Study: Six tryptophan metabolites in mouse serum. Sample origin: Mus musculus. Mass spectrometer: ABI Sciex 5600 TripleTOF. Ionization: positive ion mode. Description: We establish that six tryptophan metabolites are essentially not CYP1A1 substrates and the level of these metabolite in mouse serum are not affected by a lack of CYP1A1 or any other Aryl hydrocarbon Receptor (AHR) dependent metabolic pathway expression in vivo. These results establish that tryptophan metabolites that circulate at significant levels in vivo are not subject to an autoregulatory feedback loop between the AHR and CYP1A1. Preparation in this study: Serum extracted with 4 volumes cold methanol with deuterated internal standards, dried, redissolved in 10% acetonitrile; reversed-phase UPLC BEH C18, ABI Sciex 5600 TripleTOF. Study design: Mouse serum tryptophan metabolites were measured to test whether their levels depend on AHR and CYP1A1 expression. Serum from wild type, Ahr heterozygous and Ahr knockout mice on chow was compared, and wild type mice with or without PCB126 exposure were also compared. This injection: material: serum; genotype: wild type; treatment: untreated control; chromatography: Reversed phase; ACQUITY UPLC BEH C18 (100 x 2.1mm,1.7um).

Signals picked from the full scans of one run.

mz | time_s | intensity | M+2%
526.2849 | 960 | 1.2e3 | -
628.2929 | 960 | 9.8e2 | -
314.0312 | 962 | 1.4e3 | -
255.2310 | 962 | 4.7e2 | -
619.2917 | 965 | 1.7e3 | -
313.1627 | 965 | 1.7e3 | -
903.5385 | 965 | 1.5e3 | -
810.5275 | 965 | 1.5e3 | -
637.3011 | 965 | 1.4e3 | -
756.5498 | 965 | 1.2e3 | -
387.2369 | 965 | 7.2e2 | -
846.5525 | 967 | 1.7e3 | -
843.4809 | 967 | 1.5e3 | -
104.1063 | 967 | 1.2e3 | -
646.2791 | 967 | 9.3e2 | -
866.5703 | 967 | 8.6e2 | -
618.2684 | 967 | 7.3e2 | -
878.5386 | 969 | 1.8e3 | -
355.2862 | 969 | 1.7e3 | -
409.2763 | 969 | 1.4e3 | -
489.3077 | 969 | 1.2e3 | -
820.5048 | 969 | 1.0e3 | -
382.2778 | 969 | 8.5e2 | -
332.2152 | 969 | 6.1e2 | -
255.1211 | 969 | 6.0e2 | -
284.2926 | 969 | 6.0e2 | -
721.5741 | 972 | 9.0e2 | -
341.2673 | 974 | 1.3e3 | -
385.2949 | 974 | 1.2e3 | -
467.3210 | 974 | 6.7e2 | -
569.3884 | 974 | 5.6e2 | -
425.3691 | 974 | 3.6e2 | -
864.5615 | 977 | 1.2e3 | -
486.2942 | 977 | 9.9e2 | -
492.4176 | 977 | 7.3e2 | -
503.3199 | 977 | 3.9e2 | -
325.2047 | 979 | 1.3e3 | -
357.1509 | 979 | 1.3e3 | -
383.3322 | 979 | 9.1e2 | -
215.1261 | 979 | 7.8e2 | -
850.5299 | 979 | 7.8e2 | -
892.5260 | 979 | 7.6e2 | -
351.2400 | 979 | 7.4e2 | -
884.5276 | 979 | 7.2e2 | -
368.2674 | 979 | 6.7e2 | -
560.3698 | 979 | 6.6e2 | -
365.3208 | 979 | 6.3e2 | -
505.3370 | 979 | 5.3e2 | -
251.1811 | 979 | 5.0e2 | -
319.2264 | 979 | 4.7e2 | -
634.4079 | 979 | 4.6e2 | -
696.2738 | 979 | 3.5e2 | -
754.5346 | 979 | 3.4e2 | -
123.0983 | 979 | 3.2e2 | -
235.1638 | 979 | 3.2e2 | -
294.6712 | 981 | 1.8e3 | -
741.5511 | 981 | 1.5e3 | -
352.3224 | 981 | 1.4e3 | -
369.3516 | 981 | 1.2e3 | -
829.5566 | 981 | 1.1e3 | -
518.3205 | 981 | 1.1e3 | -
845.5401 | 981 | 1.0e3 | -
674.2881 | 981 | 7.5e2 | -
570.3836 | 981 | 7.4e2 | -
297.2444 | 981 | 7.1e2 | -
217.1050 | 981 | 6.4e2 | -
368.3908 | 981 | 5.9e2 | -
644.3933 | 981 | 5.8e2 | -
305.1586 | 981 | 5.8e2 | -
351.7858 | 981 | 5.6e2 | -
876.5295 | 981 | 5.5e2 | -
211.1335 | 981 | 4.3e2 | -
352.2363 | 981 | 4.3e2 | -
140.0680 | 981 | 3.3e2 | -
452.3950 | 981 | 3.3e2 | -
122.9644 | 984 | 6.6e2 | -
659.2887 | 984 | 5.5e2 | -
479.3336 | 984 | 5.3e2 | -
650.4290 | 984 | 5.0e2 | -
635.4830 | 984 | 4.7e2 | -
421.2322 | 984 | 4.6e2 | -
299.1453 | 984 | 4.2e2 | -
480.3357 | 984 | 3.4e2 | -
359.2964 | 986 | 1.6e3 | -
622.4131 | 986 | 4.8e2 | -
417.2451 | 991 | 7.4e2 | -
820.5380 | 991 | 5.6e2 | -
85.9406 | 991 | 4.6e2 | -
373.1842 | 991 | 3.6e2 | -
301.2034 | 993 | 1.6e3 | -
333.1506 | 993 | 1.3e3 | -
704.4505 | 993 | 1.1e3 | -
622.4067 | 993 | 1.1e3 | -
886.5391 | 993 | 1.1e3 | -
459.2613 | 993 | 8.8e2 | -
634.4795 | 993 | 6.1e2 | -
800.5213 | 993 | 5.5e2 | -
579.4355 | 993 | 5.1e2 | -
713.5575 | 993 | 4.6e2 | -
313.1452 | 993 | 4.5e2 | -
243.8847 | 993 | 4.4e2 | -
193.1569 | 993 | 2.7e2 | -
271.1161 | 993 | 2.5e2 | -
331.2097 | 996 | 1.5e3 | -
574.3849 | 996 | 1.3e3 | -
852.5344 | 996 | 9.7e2 | -
454.3015 | 996 | 9.0e2 | -
662.4394 | 996 | 7.4e2 | -
353.1576 | 996 | 7.1e2 | -
313.9053 | 996 | 6.9e2 | -
763.5449 | 996 | 5.8e2 | -
457.3517 | 996 | 5.2e2 | -
368.2702 | 996 | 5.1e2 | -
685.4664 | 996 | 4.6e2 | -
796.5444 | 996 | 4.2e2 | -
98.0001 | 996 | 4.0e2 | -
141.9584 | 996 | 3.3e2 | -
137.9642 | 996 | 2.6e2 | -
283.2635 | 998 | 1.5e3 | -
512.3451 | 998 | 6.5e2 | -
528.3745 | 998 | 5.4e2 | -
398.1881 | 998 | 4.5e2 | -
371.2058 | 998 | 4.2e2 | -
544.3358 | 998 | 4.1e2 | -
157.0838 | 998 | 3.2e2 | -
818.5571 | 1003 | 8.9e2 | -
304.1751 | 1003 | 5.3e2 | -
140.9953 | 1003 | 2.4e2 | -
393.2979 | 1005 | 7.8e2 | -
508.4141 | 1005 | 7.4e2 | -
705.4540 | 1005 | 7.2e2 | -
634.4075 | 1005 | 6.5e2 | -
478.3296 | 1005 | 6.5e2 | -
249.1846 | 1005 | 6.3e2 | -
388.2556 | 1005 | 5.8e2 | -
223.9887 | 1005 | 4.6e2 | -
125.9633 | 1005 | 3.7e2 | -
469.2919 | 1007 | 7.0e2 | -
380.2622 | 1007 | 6.2e2 | -
475.2905 | 1007 | 4.9e2 | -
269.1368 | 1007 | 4.5e2 | -
774.5609 | 1007 | 2.7e2 | -
309.2795 | 1010 | 1.4e3 | -
367.2700 | 1010 | 1.1e3 | -
281.2465 | 1010 | 9.1e2 | -
353.2705 | 1010 | 7.5e2 | -
291.2682 | 1010 | 7.2e2 | -
381.3524 | 1010 | 6.6e2 | -
325.1624 | 1010 | 5.4e2 | -
658.5088 | 1010 | 4.8e2 | -
332.2122 | 1010 | 4.1e2 | -
718.4707 | 1010 | 3.2e2 | -
624.4461 | 1012 | 8.3e2 | -
853.6408 | 1012 | 8.1e2 | -
299.1497 | 1012 | 7.7e2 | -
293.1972 | 1012 | 7.5e2 | -
442.3375 | 1012 | 7.5e2 | -
752.5240 | 1012 | 7.2e2 | -
600.4320 | 1012 | 6.7e2 | -
393.2369 | 1012 | 6.6e2 | -
481.2879 | 1012 | 6.1e2 | -
455.3112 | 1012 | 6.1e2 | -
441.2984 | 1012 | 5.8e2 | -
447.3456 | 1012 | 5.6e2 | -
789.5472 | 1012 | 5.5e2 | -
862.5362 | 1012 | 5.3e2 | -
431.3887 | 1012 | 5.0e2 | -
478.2945 | 1012 | 4.6e2 | -
615.4882 | 1012 | 4.5e2 | -
526.3721 | 1012 | 4.4e2 | -
808.5702 | 1012 | 4.3e2 | -
876.5210 | 1012 | 4.0e2 | -
884.5264 | 1012 | 3.7e2 | -
529.3759 | 1012 | 3.6e2 | -
401.3430 | 1012 | 2.6e2 | -
854.5474 | 1015 | 7.3e2 | -
337.2269 | 1015 | 6.1e2 | -
526.2927 | 1015 | 5.9e2 | -
728.5793 | 1015 | 5.9e2 | -
569.3876 | 1015 | 5.8e2 | -
274.2758 | 1015 | 4.9e2 | -
479.3346 | 1015 | 4.8e2 | -
440.2861 | 1015 | 4.7e2 | -
495.3195 | 1015 | 4.7e2 | -
329.2457 | 1015 | 4.0e2 | -
749.5578 | 1015 | 3.9e2 | -
584.4073 | 1015 | 3.2e2 | -
133.9299 | 1015 | 3.2e2 | -
365.1921 | 1017 | 1.2e3 | -
273.1678 | 1017 | 1.2e3 | -
333.2398 | 1017 | 1.1e3 | -
327.2330 | 1017 | 1.1e3 | -
778.5368 | 1017 | 8.3e2 | -
267.1632 | 1017 | 7.5e2 | -
427.3222 | 1017 | 7.1e2 | -
622.4851 | 1017 | 6.0e2 | -
586.4143 | 1017 | 5.7e2 | -
338.2204 | 1017 | 4.5e2 | -
341.1666 | 1019 | 1.6e3 | -
326.3067 | 1019 | 1.1e3 | -
871.5525 | 1019 | 6.9e2 | -
350.3271 | 1019 | 5.9e2 | -
311.2585 | 1019 | 5.7e2 | -
329.1587 | 1019 | 5.0e2 | -
547.3475 | 1019 | 4.1e2 | -
882.5767 | 1019 | 3.1e2 | -
374.2267 | 1019 | 2.2e2 | -
536.4082 | 1022 | 9.6e2 | -
421.3533 | 1022 | 9.0e2 | -
570.4570 | 1024 | 1.2e3 | -
606.4511 | 1024 | 1.2e3 | -
680.4860 | 1026 | 1.0e3 | -
727.5743 | 1026 | 8.8e2 | -
408.2415 | 1026 | 8.4e2 | -
484.3494 | 1026 | 6.3e2 | -
527.4359 | 1026 | 5.8e2 | -
847.5529 | 1026 | 4.7e2 | -
371.2061 | 1026 | 4.2e2 | -
395.3567 | 1029 | 9.0e2 | -
378.3324 | 1029 | 7.4e2 | -
628.4293 | 1029 | 7.2e2 | -
488.3647 | 1029 | 6.7e2 | -
637.3028 | 1029 | 5.6e2 | -
394.7563 | 1029 | 5.6e2 | -
465.3797 | 1029 | 5.1e2 | -
469.3267 | 1029 | 3.3e2 | -
377.3266 | 1031 | 1.6e3 | -
319.1633 | 1031 | 1.2e3 | -
518.3210 | 1031 | 9.9e2 | -
622.4108 | 1031 | 8.4e2 | -
774.5506 | 1031 | 8.4e2 | -
387.2368 | 1031 | 6.8e2 | -
470.3344 | 1031 | 6.2e2 | -
622.3400 | 1031 | 5.3e2 | -
469.2947 | 1031 | 3.6e2 | -
584.3914 | 1034 | 1.3e3 | -
364.2581 | 1034 | 9.6e2 | -
475.2969 | 1034 | 9.3e2 | -
243.1207 | 1034 | 6.7e2 | -
453.2998 | 1034 | 6.1e2 | -
297.2792 | 1034 | 5.9e2 | -
860.5320 | 1034 | 5.9e2 | -
564.3991 | 1034 | 4.9e2 | -
659.2872 | 1034 | 4.2e2 | -
376.7823 | 1034 | 4.1e2 | -
140.0683 | 1034 | 4.0e2 | -
440.3226 | 1034 | 4.0e2 | -
116.0708 | 1034 | 3.7e2 | -
99.9690 | 1034 | 3.4e2 | -
614.4131 | 1034 | 3.2e2 | -
123.0985 | 1034 | 3.0e2 | -
773.5509 | 1036 | 8.4e2 | -
401.2155 | 1036 | 6.3e2 | -
410.2780 | 1036 | 3.8e2 | -
535.4016 | 1036 | 3.4e2 | -
211.1344 | 1036 | 2.7e2 | -
336.3267 | 1038 | 1.5e3 | -
528.3773 | 1041 | 1.2e3 | -
667.2824 | 1041 | 8.1e2 | -
800.5245 | 1041 | 4.8e2 | -
397.1839 | 1043 | 1.5e3 | -
266.1728 | 1043 | 1.2e3 | -
215.1252 | 1043 | 1.0e3 | -
426.3080 | 1043 | 9.1e2 | -
412.2908 | 1043 | 8.0e2 | -
399.2502 | 1043 | 7.8e2 | -
274.2732 | 1043 | 6.9e2 | -
325.1662 | 1043 | 6.2e2 | -
441.3007 | 1043 | 5.8e2 | -
255.1214 | 1043 | 5.2e2 | -
133.9291 | 1043 | 4.8e2 | -
844.5321 | 1045 | 1.7e3 | -
344.2670 | 1045 | 1.7e3 | -
488.4845 | 1045 | 1.6e3 | -
772.5500 | 1045 | 1.5e3 | -
345.2810 | 1045 | 1.5e3 | -
283.2647 | 1045 | 1.4e3 | -
393.7575 | 1045 | 1.1e3 | -
241.1045 | 1045 | 1.0e3 | -
184.0586 | 1045 | 9.9e2 | -
453.3053 | 1045 | 9.3e2 | -
162.0763 | 1045 | 9.3e2 | -
905.5605 | 1045 | 8.8e2 | -
900.5248 | 1045 | 8.8e2 | -
136.1118 | 1045 | 6.8e2 | -
244.1913 | 1045 | 3.4e2 | -
892.5324 | 1048 | 1.7e3 | -
329.1528 | 1048 | 1.6e3 | -
845.5392 | 1048 | 1.5e3 | -
512.3431 | 1048 | 1.4e3 | -
902.5410 | 1048 | 1.2e3 | -
820.5442 | 1048 | 1.0e3 | -
526.2937 | 1048 | 6.6e2 | -
327.1807 | 1048 | 6.3e2 | -
480.2820 | 1048 | 6.3e2 | -
392.2881 | 1048 | 4.4e2 | -
197.0787 | 1048 | 3.8e2 | -
591.3711 | 1048 | 3.8e2 | -
293.1795 | 1050 | 1.7e3 | -
318.2276 | 1050 | 1.4e3 | -
315.1783 | 1050 | 1.2e3 | -
432.2077 | 1050 | 1.0e3 | -
871.5552 | 1050 | 9.8e2 | -
441.2096 | 1050 | 9.5e2 | -
199.1681 | 1050 | 9.0e2 | -
364.2561 | 1050 | 8.6e2 | -
171.1375 | 1050 | 8.3e2 | -
185.1541 | 1050 | 8.1e2 | -
880.5433 | 1050 | 6.2e2 | -
847.5503 | 1053 | 8.3e2 | -
329.1955 | 1053 | 7.6e2 | -
383.3318 | 1053 | 6.8e2 | -
585.4131 | 1053 | 6.1e2 | -
542.3221 | 1053 | 5.1e2 | -
587.4178 | 1053 | 3.9e2 | -
564.4046 | 1055 | 1.0e3 | -
413.2654 | 1055 | 5.8e2 | -
381.3013 | 1057 | 1.2e3 | -
677.2235 | 1057 | 7.7e2 | -
236.1663 | 1057 | 7.1e2 | -
417.2461 | 1057 | 6.1e2 | -
569.3892 | 1057 | 5.9e2 | -
645.3051 | 1060 | 1.5e3 | -
228.1960 | 1060 | 1.2e3 | -
425.3114 | 1060 | 1.1e3 | -
339.1162 | 1060 | 9.5e2 | -
403.2831 | 1060 | 9.3e2 | -
98.9611 | 1060 | 8.8e2 | -
361.2967 | 1060 | 7.1e2 | -
848.5603 | 1062 | 1.5e3 | -
619.2844 | 1062 | 1.5e3 | -
552.4007 | 1062 | 1.4e3 | -
273.1684 | 1062 | 1.4e3 | -
243.1201 | 1062 | 1.2e3 | -
467.3217 | 1062 | 1.0e3 | -
108.0805 | 1062 | 9.1e2 | -
330.1281 | 1062 | 8.8e2 | -
338.2169 | 1062 | 8.2e2 | -
443.2604 | 1062 | 7.0e2 | -
368.3883 | 1062 | 6.4e2 | -
372.1000 | 1062 | 5.9e2 | -
90.5065 | 1062 | 5.2e2 | -
69.9933 | 1062 | 4.5e2 | -
389.2528 | 1064 | 1.3e3 | -
184.9846 | 1064 | 1.2e3 | -
319.1592 | 1064 | 1.2e3 | -
353.1529 | 1064 | 9.6e2 | -
384.2351 | 1064 | 8.6e2 | -
459.2558 | 1064 | 5.8e2 | -
173.0785 | 1064 | 4.8e2 | -
603.4201 | 1067 | 1.6e3 | -
371.1004 | 1067 | 1.4e3 | -
257.1360 | 1067 | 1.2e3 | -
167.0698 | 1067 | 4.7e2 | -
60.0443 | 1069 | 9.0e2 | -
442.3336 | 1069 | 8.4e2 | -
99.9683 | 1069 | 6.9e2 | -
542.3906 | 1072 | 1.7e3 | -
619.2885 | 1072 | 1.6e3 | -
228.1942 | 1072 | 1.4e3 | -
878.5340 | 1072 | 1.3e3 | -
483.3497 | 1072 | 1.0e3 | -
351.2361 | 1074 | 1.5e3 | -
126.9592 | 1074 | 1.4e3 | -
370.3301 | 1074 | 1.3e3 | -
116.0704 | 1074 | 7.5e2 | -
128.9603 | 1074 | 7.5e2 | -
98.0001 | 1074 | 5.8e2 | -
67.0218 | 1074 | 4.2e2 | -
520.2946 | 1076 | 1.7e3 | -
339.1185 | 1076 | 1.6e3 | -
221.1546 | 1076 | 8.1e2 | -
141.9586 | 1076 | 7.8e2 | -
145.9543 | 1076 | 6.2e2 | -
388.1665 | 1076 | 4.3e2 | -
385.5997 | 1076 | 4.3e2 | -
394.2594 | 1079 | 1.5e3 | -
373.2173 | 1079 | 1.4e3 | -
568.3404 | 1079 | 1.0e3 | -
150.1277 | 1079 | 7.1e2 | -
407.3217 | 1081 | 1.6e3 | -
352.3207 | 1081 | 1.5e3 | -
100.9533 | 1081 | 8.8e2 | -
162.0767 | 1081 | 7.4e2 | -
133.9302 | 1081 | 5.9e2 | -
53.0173 | 1081 | 4.8e2 | -
354.3395 | 1083 | 1.6e3 | -
756.5576 | 1083 | 1.4e3 | -
126.9618 | 1083 | 1.3e3 | -
118.0860 | 1083 | 4.0e2 | -
70.9913 | 1083 | 3.1e2 | -
848.5506 | 1086 | 1.4e3 | -
124.0866 | 1086 | 1.2e3 | -
84.9941 | 1086 | 8.0e2 | -
409.2833 | 1086 | 7.9e2 | -
149.0226 | 1086 | 3.4e2 | -
395.2646 | 1088 | 1.3e3 | -
343.1732 | 1088 | 1.3e3 | -
868.5218 | 1088 | 1.2e3 | -
251.1838 | 1088 | 1.0e3 | -
